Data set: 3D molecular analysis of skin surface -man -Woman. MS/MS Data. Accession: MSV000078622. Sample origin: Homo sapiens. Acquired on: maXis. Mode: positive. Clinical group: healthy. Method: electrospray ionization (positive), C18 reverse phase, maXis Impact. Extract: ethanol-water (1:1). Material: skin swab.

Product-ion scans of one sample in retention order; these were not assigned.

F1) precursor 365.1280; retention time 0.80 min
mz,intensity
363.2643,68
363.1770,68
362.0173,29
361.8545,37
351.1184,62
325.0736,14
323.8941,63
321.1062,62
312.9273,54
306.2178,54
305.1842,49
299.9393,46
279.0317,25
278.9619,51
272.0247,67
267.3279,63
265.2817,21
265.1455,49
262.2142,49
256.2188,84
250.2832,43
244.0284,59
170.9111,57
164.8050,44
152.0267,100
151.1714,51
142.0864,89
88.9306,83
81.9305,52

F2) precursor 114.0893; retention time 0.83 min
mz,intensity
114.3076,10
114.0905,100

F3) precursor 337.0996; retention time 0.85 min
mz,intensity
337.1039,100
320.0794,10
319.0298,15
318.1310,3
317.2016,13
315.1596,7
314.1604,11
313.1382,10
299.0984,10
295.6970,14
289.9751,11
278.9682,14
226.1275,9
225.1051,10
223.1891,9
216.0659,15
215.0899,11
212.0880,12
211.0892,9
208.9548,8
182.1912,12
174.1132,6
146.0542,7
136.0707,6
120.0902,14

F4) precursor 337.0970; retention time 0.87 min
mz,intensity
335.1331,58
333.0268,91
331.1915,60
322.8915,74
321.2841,51
319.2787,80
311.1918,98
299.1742,69
296.1010,18
296.0599,95
293.2209,84
288.8442,58
257.0602,100
246.9250,53
224.9857,73
223.1001,62
223.0345,51
222.0161,53
211.0748,36
209.0296,91
204.0014,44
203.0672,65
189.8377,84
159.0231,73
153.1722,67
153.1303,67
137.0243,73
91.8693,47
85.9454,67

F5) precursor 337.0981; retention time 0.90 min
mz,intensity
337.1019,100
335.2425,11
335.1696,14
321.9262,13
317.1627,15
253.0172,12
237.9446,14
223.1029,12
211.0806,17
208.0667,11
188.0719,14
177.0273,18
116.1105,8

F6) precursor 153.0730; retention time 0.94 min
mz,intensity
151.0097,62
138.0630,83
135.1112,100

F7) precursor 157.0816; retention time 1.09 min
mz,intensity
157.0828,100
141.9583,32
111.0749,45
95.9777,43

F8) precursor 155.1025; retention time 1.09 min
mz,intensity
153.0787,80
139.0775,86
138.0327,77
120.0467,82
111.0582,100
94.0357,89
86.9002,75

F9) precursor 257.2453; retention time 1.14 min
mz,intensity
255.1521,57
255.1235,100
240.2280,78
236.8803,47
219.2076,67
200.0352,67
149.1274,80
121.1021,84

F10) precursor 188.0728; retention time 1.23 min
mz,intensity
188.0693,100
170.0609,28
169.1278,30
153.0194,30
151.1540,41
146.0607,38
144.0774,63
143.0737,35
141.9581,28
118.0681,34

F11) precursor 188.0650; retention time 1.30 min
mz,intensity
177.1252,62
176.1015,53
175.1256,42
170.9550,31
167.0634,52
166.8628,46
165.9821,35
163.9397,23
163.0235,33
148.1277,38
146.0589,100
145.9628,31
145.9353,34
144.9953,55
143.0701,38
140.0579,38
131.9628,43
115.0555,42
113.9608,53
105.0566,38

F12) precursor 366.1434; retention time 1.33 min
mz,intensity
355.7950,20
345.4273,94
345.1869,61
324.0904,84
320.0791,55
293.9777,84
243.0928,100
